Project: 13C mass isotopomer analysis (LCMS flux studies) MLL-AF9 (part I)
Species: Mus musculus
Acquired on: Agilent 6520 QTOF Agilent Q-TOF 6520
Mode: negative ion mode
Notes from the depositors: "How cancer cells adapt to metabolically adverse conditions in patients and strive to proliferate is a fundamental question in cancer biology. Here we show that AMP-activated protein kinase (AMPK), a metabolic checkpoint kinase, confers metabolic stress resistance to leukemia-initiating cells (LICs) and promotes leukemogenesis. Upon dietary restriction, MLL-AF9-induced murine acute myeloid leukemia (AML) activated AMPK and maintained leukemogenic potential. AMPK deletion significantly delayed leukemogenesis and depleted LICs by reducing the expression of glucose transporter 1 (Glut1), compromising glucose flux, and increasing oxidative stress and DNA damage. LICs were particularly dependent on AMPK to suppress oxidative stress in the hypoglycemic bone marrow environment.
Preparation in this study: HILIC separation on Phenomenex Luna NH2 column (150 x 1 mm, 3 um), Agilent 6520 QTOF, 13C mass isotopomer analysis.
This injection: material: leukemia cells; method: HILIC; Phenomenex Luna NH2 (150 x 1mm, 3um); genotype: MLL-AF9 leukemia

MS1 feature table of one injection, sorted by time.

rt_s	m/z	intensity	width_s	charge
618	415.176	1.4e3	43	-
618	310.901	1.4e3	33	-
619	383.113	2.3e3	19	-
619	239.003	1.9e3	33	-
620	388.131	3.1e3	90	-
620	260.918	2.8e3	47	-
620	332.065	2.1e3	9	-
624	465.151	2.5e3	45	-
624	214.913	2.3e3	42	-
624	192.037	1.3e3	11	-
625	406.157	1.4e3	125	-
625	306.071	1.2e3	7	-
626	432.123	2.0e3	14	-
626	422.110	1.5e3	47	-
626	599.232	1.2e3	70	-
627	769.537	1.7e3	97	-
627	770.534	1.5e3	61	-
628	748.527	3.1e3	155	-
628	333.102	1.5e3	57	-
629	795.550	2.8e3	221	-
629	317.098	1.9e3	19	-
630	393.279	2.0e3	17	-
630	332.071	1.8e3	10	-
630	374.139	1.3e3	26	-
631	396.140	3.6e3	28	1
631	390.130	1.5e3	27	-
631	215.037	1.3e3	8	-
631	501.259	1.2e3	40	-
632	327.031	3.3e3	54	-
632	331.920	1.9e3	7	-
632	466.150	1.2e3	20	-
634	486.245	1.2e3	49	-
635	329.092	3.1e3	123	-
635	792.572	1.5e3	12	-
635	267.096	1.2e3	18	-
636	776.905	1.2e3	26	-
636	315.111	1.2e3	50	-
637	768.532	3.0e3	132	-
637	389.119	1.7e3	15	-
637	390.125	1.5e3	20	-
637	645.444	1.2e3	7	-
638	618.232	1.4e3	12	-
638	366.884	1.2e3	10	-
639	159.844	2.5e3	60	-
639	749.530	1.8e3	101	-
639	337.896	1.6e3	25	-
640	335.899	1.8e3	17	-
640	303.078	1.6e3	72	-
640	332.086	1.2e3	8	-
641	775.903	1.3e3	60	2
642	788.535	2.9e3	134	-
642	522.110	1.8e3	46	-
642	290.073	1.2e3	25	-
643	878.444	1.3e3	19	2
643	447.019	1.1e3	7	-
644	161.841	2.6e3	55	-
645	207.068	2.1e3	78	-
645	356.993	1.8e3	89	-
645	288.066	1.4e3	38	-
645	380.904	1.2e3	39	-
646	330.082	2.5e3	40	-
646	333.105	1.2e3	8	-
647	877.443	1.4e3	19	2
647	263.051	1.3e3	4	-
649	289.065	1.6e3	11	-
650	288.907	3.7e3	8	-
650	307.113	1.4e3	28	-
650	515.275	1.1e3	41	-
651	214.913	2.8e3	147	-
651	337.897	1.8e3	48	-
651	335.903	1.4e3	37	-
652	997.016	1.8e3	9	-
654	316.061	1.2e3	15	-
655	780.520	1.8e3	5	-
655	338.895	1.5e3	13	-
655	263.055	1.2e3	14	-
658	287.910	1.9e3	53	-
659	868.491	1.1e3	8	-
662	818.588	2.5e3	181	-
665	195.044	1.6e3	5	-
667	792.565	1.7e3	153	1
670	852.505	1.2e3	79	-
672	844.489	2.3e3	99	-
672	271.102	1.2e3	11	-
673	195.047	1.8e3	11	-
675	272.794	1.4e3	41	-
675	845.490	1.2e3	90	-
675	846.487	1.2e3	76	-
676	808.510	1.1e3	65	-
677	152.882	2.4e3	55	-
677	210.841	1.3e3	33	-
678	94.925	2.6e3	53	-
678	326.033	1.3e3	35	-
678	866.470	1.2e3	71	-
679	447.015	1.2e3	15	-
680	270.797	3.1e3	45	-
680	326.757	1.6e3	29	-
680	782.479	1.2e3	63	-
682	266.802	3.3e3	40	-
682	334.126	1.6e3	12	-
